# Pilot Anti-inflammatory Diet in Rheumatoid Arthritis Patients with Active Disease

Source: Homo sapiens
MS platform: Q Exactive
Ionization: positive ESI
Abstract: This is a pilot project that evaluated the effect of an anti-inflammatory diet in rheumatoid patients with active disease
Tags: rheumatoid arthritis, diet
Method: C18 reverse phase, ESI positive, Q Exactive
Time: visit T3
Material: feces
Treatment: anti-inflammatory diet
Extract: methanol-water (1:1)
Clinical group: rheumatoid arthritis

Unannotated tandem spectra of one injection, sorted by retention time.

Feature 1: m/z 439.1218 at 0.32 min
Mz <- c(439.125, 376.895, 129.103, 97.939, 85.866, 84.082, 76.071)
int <- c(100, 11, 7, 4, 4, 8, 4)

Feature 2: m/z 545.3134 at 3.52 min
Mz <- c(545.310, 422.245, 421.236, 420.228, 406.215, 298.167, 297.161, 271.145, 132.092, 124.076, 86.097, 72.082, 71.993)
int <- c(40, 3, 100, 22, 19, 10, 29, 33, 3, 4, 7, 3, 3)

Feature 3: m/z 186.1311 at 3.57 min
Mz <- c(186.133, 181.126, 163.115, 145.104, 139.183, 138.092, 127.095, 121.068, 107.053, 95.016, 93.037, 87.091, 82.957, 81.001, 79.022, 77.006, 75.027, 71.086, 62.991, 61.011)
int <- c(4, 3, 100, 20, 2, 2, 5, 5, 13, 23, 49, 3, 3, 7, 42, 12, 17, 2, 5, 32)

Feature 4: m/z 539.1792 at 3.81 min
Mz <- c(539.181, 447.092, 415.103, 342.076, 168.808, 167.866, 116.893, 86.097, 79.115, 56.995)
int <- c(100, 19, 82, 6, 6, 6, 5, 6, 5, 4)

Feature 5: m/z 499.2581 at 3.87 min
Mz <- c(499.258, 381.311, 305.128, 303.170, 287.117, 269.106, 251.095, 187.148, 180.103, 148.112, 84.082)
int <- c(42, 2, 70, 3, 100, 38, 7, 2, 5, 3, 3)

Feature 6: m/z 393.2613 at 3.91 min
Mz <- c(393.266, 343.933, 333.243, 272.708, 233.115, 209.114, 207.099, 200.874, 150.027, 124.076, 95.086, 81.034, 61.009)
int <- c(100, 6, 6, 6, 15, 7, 7, 5, 10, 7, 6, 5, 5)

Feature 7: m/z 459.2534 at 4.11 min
Mz <- c(400.178, 341.316, 295.315, 162.113, 124.056, 86.097, 80.886, 60.082)
int <- c(6, 6, 5, 100, 4, 4, 4, 5)

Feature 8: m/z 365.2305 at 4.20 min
Mz <- c(365.231, 323.299, 307.272, 305.209, 191.937, 181.055, 126.052, 69.071)
int <- c(100, 4, 6, 13, 5, 3, 4, 3)

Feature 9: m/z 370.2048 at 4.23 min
Mz <- c(370.203, 334.152, 324.199, 310.184, 297.148, 264.178, 252.233, 234.222, 221.136, 192.033, 189.165, 173.135, 161.134, 149.060, 133.102, 132.012, 131.086, 131.017, 123.116, 123.044, 122.028, 121.101, 119.086, 116.071, 109.102, 107.086, 105.070, 95.086, 93.071, 91.055, 88.040, 86.007, 81.071, 79.055, 69.071, 67.055)
int <- c(100, 6, 45, 54, 5, 14, 12, 12, 7, 9, 10, 6, 6, 19, 14, 60, 5, 5, 5, 6, 8, 8, 15, 16, 9, 5, 11, 22, 12, 9, 5, 9, 8, 7, 7, 15)

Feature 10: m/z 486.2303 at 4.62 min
Mz <- c(463.215, 445.204, 427.194, 410.332, 403.749, 387.164, 385.148, 371.168, 355.171, 326.174, 283.730, 136.966)
int <- c(21, 100, 8, 5, 5, 6, 6, 8, 10, 6, 5, 5)

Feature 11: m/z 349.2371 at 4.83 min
Mz <- c(349.236, 308.126, 275.201, 257.189, 229.196, 219.175, 201.164, 185.133, 173.133, 161.133, 159.117, 149.132, 149.097, 147.117, 145.101, 143.086, 135.117, 135.081, 133.101, 131.086, 121.102, 119.086, 117.070, 109.102, 109.065, 107.086, 105.070, 95.086, 93.071, 91.055, 81.071, 79.055, 69.071, 67.055, 57.034, 55.055)
int <- c(62, 16, 23, 10, 6, 100, 7, 7, 9, 7, 13, 5, 6, 14, 19, 6, 10, 5, 27, 22, 14, 31, 10, 16, 6, 18, 30, 29, 28, 30, 30, 22, 10, 15, 31, 12)

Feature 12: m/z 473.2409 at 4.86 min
Mz <- c(473.241, 437.264, 137.046, 80.949)
int <- c(9, 16, 11, 100)

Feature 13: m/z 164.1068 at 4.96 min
Mz <- c(164.107, 154.990, 136.112, 131.975, 115.944, 113.964, 90.948, 81.034, 72.938, 55.935)
int <- c(100, 1, 2, 29, 2, 66, 8, 2, 23, 2)

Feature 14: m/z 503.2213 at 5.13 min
Mz <- c(485.209, 382.184, 367.161, 364.173, 359.283, 269.275, 256.781, 189.779, 167.057, 95.086)
int <- c(45, 100, 6, 8, 5, 4, 4, 4, 26, 6)

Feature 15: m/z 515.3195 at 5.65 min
Mz <- c(515.318, 474.254, 469.249, 451.237, 433.224, 415.215, 413.200, 359.189, 357.171, 341.178, 129.972, 53.989)
int <- c(100, 6, 17, 7, 21, 25, 10, 6, 5, 3, 3, 3)

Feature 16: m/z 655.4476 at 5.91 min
Mz <- c(375.184, 373.189, 372.193, 357.177, 355.182, 339.182, 337.183, 301.112, 299.117, 298.108, 297.100, 289.095, 286.087, 285.101, 284.091, 273.079, 271.084, 243.053, 217.053, 215.058, 205.017, 203.021, 199.027, 191.020, 191.001, 189.022, 189.006, 187.026, 185.047, 185.011, 177.006, 175.006, 174.990, 173.011, 170.995, 158.996)
int <- c(37, 100, 10, 13, 44, 10, 52, 8, 23, 7, 10, 16, 9, 9, 19, 33, 84, 10, 31, 97, 11, 19, 10, 8, 20, 8, 44, 8, 7, 25, 9, 8, 15, 20, 16, 11)

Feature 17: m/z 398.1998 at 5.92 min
Mz <- c(375.184, 357.173, 353.152, 301.112, 299.094, 291.091, 286.089, 273.080, 271.084, 245.049, 217.053, 215.058, 215.039, 205.017, 203.039, 203.021, 193.017, 191.038, 191.002, 189.023, 189.006, 187.043, 187.006, 185.012, 179.002, 176.986, 175.007, 174.991, 172.990, 171.049, 169.033, 160.991, 159.012, 147.012, 132.996, 72.082)
int <- c(100, 38, 7, 26, 11, 26, 21, 61, 13, 8, 92, 13, 8, 25, 21, 11, 11, 9, 36, 16, 18, 12, 28, 14, 19, 14, 35, 10, 10, 10, 8, 11, 7, 11, 10, 9)

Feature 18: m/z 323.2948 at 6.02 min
Mz <- c(323.291, 305.284, 287.273, 161.133, 149.133, 147.117, 135.117, 133.101, 123.117, 121.101, 119.086, 113.060, 111.117, 109.102, 107.086, 105.070, 97.102, 97.065, 96.089, 95.086, 93.070, 91.055, 87.045, 83.086, 82.074, 81.071, 81.034, 79.055, 71.086, 71.050, 69.071, 69.034, 68.058, 67.055, 57.071, 55.055)
int <- c(60, 12, 11, 12, 13, 14, 34, 23, 24, 52, 20, 24, 12, 53, 33, 16, 34, 12, 13, 99, 39, 19, 51, 48, 14, 100, 11, 29, 11, 20, 53, 12, 11, 72, 18, 35)

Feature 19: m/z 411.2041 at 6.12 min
Mz <- c(411.204, 339.183, 337.173, 299.079, 285.063, 271.047, 257.031, 245.032, 243.016, 231.017, 229.038, 229.001, 223.100, 215.021, 209.084, 203.021, 201.006, 199.026, 195.069, 193.053, 189.006, 185.011, 183.032, 181.052, 174.991, 171.032, 170.995, 169.016, 167.037, 157.016, 155.000, 153.021, 145.016, 143.000, 140.985, 131.001)
int <- c(100, 17, 15, 15, 17, 17, 46, 22, 46, 21, 22, 36, 16, 36, 22, 26, 20, 17, 17, 13, 32, 33, 13, 32, 24, 23, 14, 17, 19, 44, 13, 28, 15, 18, 13, 22)

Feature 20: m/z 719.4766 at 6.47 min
Mz <- c(439.235, 379.215, 337.168, 335.148, 333.137, 285.065, 253.073, 244.868, 239.058, 225.043, 213.043, 211.027, 209.049, 203.022, 199.025, 195.069, 189.006, 185.012, 183.032, 181.052, 174.990, 171.031, 170.995, 169.016, 167.037, 165.023, 157.016, 131.001)
int <- c(41, 8, 100, 7, 6, 7, 7, 6, 12, 24, 7, 6, 7, 17, 10, 9, 37, 15, 11, 8, 29, 7, 10, 13, 11, 5, 14, 8)

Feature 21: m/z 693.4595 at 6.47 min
Mz <- c(552.536, 413.218, 337.168, 335.151, 243.052, 239.058, 229.037, 227.057, 225.042, 223.100, 221.085, 217.037, 215.022, 211.027, 207.068, 203.022, 201.006, 199.026, 195.068, 193.053, 189.006, 185.011, 183.032, 181.053, 179.037, 174.990, 171.032, 170.995, 169.016, 167.037, 165.022, 157.016, 155.001, 153.021, 143.001, 131.001)
int <- c(8, 4, 100, 9, 3, 14, 6, 3, 18, 3, 3, 5, 5, 6, 3, 13, 4, 8, 5, 3, 36, 12, 4, 7, 3, 14, 5, 8, 4, 6, 3, 5, 3, 4, 4, 4)

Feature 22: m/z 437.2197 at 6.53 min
Mz <- c(437.220, 377.200, 349.204, 297.064, 283.047, 269.032, 241.037, 235.100, 227.021, 223.063, 213.042, 209.084, 209.047, 201.042, 199.027, 197.047, 195.068, 195.031, 190.985, 187.027, 185.047, 185.011, 183.032, 181.052, 181.016, 174.990, 172.975, 171.032, 169.016, 167.037, 157.016, 155.001, 153.021, 145.016, 143.001, 131.000)
int <- c(100, 13, 19, 18, 40, 35, 14, 12, 21, 13, 20, 16, 24, 17, 32, 14, 28, 30, 23, 17, 23, 23, 24, 39, 17, 13, 31, 32, 36, 29, 41, 15, 15, 13, 21, 23)

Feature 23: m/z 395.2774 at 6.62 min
Mz <- c(395.277, 393.191, 339.146, 335.255, 325.131, 311.116, 297.101, 269.069, 255.053, 245.033, 241.038, 231.017, 227.021, 213.041, 203.022, 197.195, 195.068, 187.027, 185.013, 183.032, 181.053, 169.016, 167.037, 157.016, 148.975, 143.001, 131.000, 126.881, 116.985, 95.086, 71.087, 55.916)
int <- c(100, 9, 7, 7, 5, 8, 8, 9, 14, 8, 20, 6, 14, 6, 17, 6, 10, 7, 4, 7, 15, 11, 11, 11, 7, 10, 14, 5, 7, 5, 4, 4)

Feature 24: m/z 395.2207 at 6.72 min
Mz <- c(367.199, 354.196, 349.189, 331.178, 313.167, 311.152, 243.090, 241.073, 217.038, 213.042, 209.084, 203.021, 199.027, 195.068, 191.022, 189.006, 187.026, 185.011, 181.052, 177.006, 174.990, 173.011, 171.031, 170.995, 167.037, 158.995, 157.016, 156.980, 155.037, 153.021, 145.016, 143.000, 140.001, 131.000, 116.985, 116.972)
int <- c(11, 5, 49, 100, 43, 4, 5, 4, 6, 6, 15, 18, 14, 13, 11, 52, 17, 15, 12, 31, 48, 38, 5, 17, 9, 22, 10, 3, 5, 5, 14, 9, 5, 11, 19, 21)

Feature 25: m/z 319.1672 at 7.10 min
Mz <- c(319.167, 77.951)
int <- c(100, 5)

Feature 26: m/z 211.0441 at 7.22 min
Mz <- c(211.044, 194.018, 187.995, 169.082, 168.077, 152.007, 151.012, 150.067, 137.968, 119.957, 119.077, 107.915, 57.949)
int <- c(5, 5, 6, 18, 37, 100, 15, 10, 16, 43, 4, 4, 3)

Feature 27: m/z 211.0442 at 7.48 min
Mz <- c(194.018, 169.081, 168.077, 152.007, 151.070, 151.012, 150.066, 148.172, 135.873, 119.957, 82.027, 59.018)
int <- c(8, 20, 32, 100, 6, 13, 13, 4, 4, 11, 3, 4)

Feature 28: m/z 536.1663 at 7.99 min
Mz <- c(503.107, 415.037, 359.029, 344.977, 299.062, 290.988, 283.031, 281.051, 239.095, 225.044, 223.064, 167.056, 149.045, 91.058, 73.048)
int <- c(3, 12, 9, 12, 100, 2, 4, 14, 8, 3, 6, 34, 15, 16, 9)

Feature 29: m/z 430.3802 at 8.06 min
Mz <- c(430.381, 415.728, 400.337, 381.787, 268.248, 205.123, 166.094, 165.091, 164.084, 153.135, 110.889, 104.083)
int <- c(56, 3, 3, 3, 3, 9, 5, 100, 35, 3, 3, 3)

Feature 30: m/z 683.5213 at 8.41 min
Mz <- c(683.523, 584.364, 462.547, 455.704, 403.280, 401.267, 339.267, 271.226, 196.247, 170.102, 125.021, 77.016, 67.913)
int <- c(50, 6, 7, 6, 14, 100, 6, 7, 6, 6, 18, 6, 6)

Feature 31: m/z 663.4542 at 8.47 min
Mz <- c(643.324, 607.394, 551.329, 551.251, 495.266, 453.971, 439.204, 428.319, 383.141, 327.079, 251.048, 147.116, 57.071)
int <- c(2, 13, 43, 3, 100, 2, 58, 2, 41, 26, 3, 2, 20)

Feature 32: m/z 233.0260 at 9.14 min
Mz <- c(216.126, 203.200, 150.067, 148.088, 147.015, 105.004, 104.009, 88.020, 87.978, 83.061)
int <- c(9, 6, 27, 8, 25, 13, 100, 6, 65, 11)
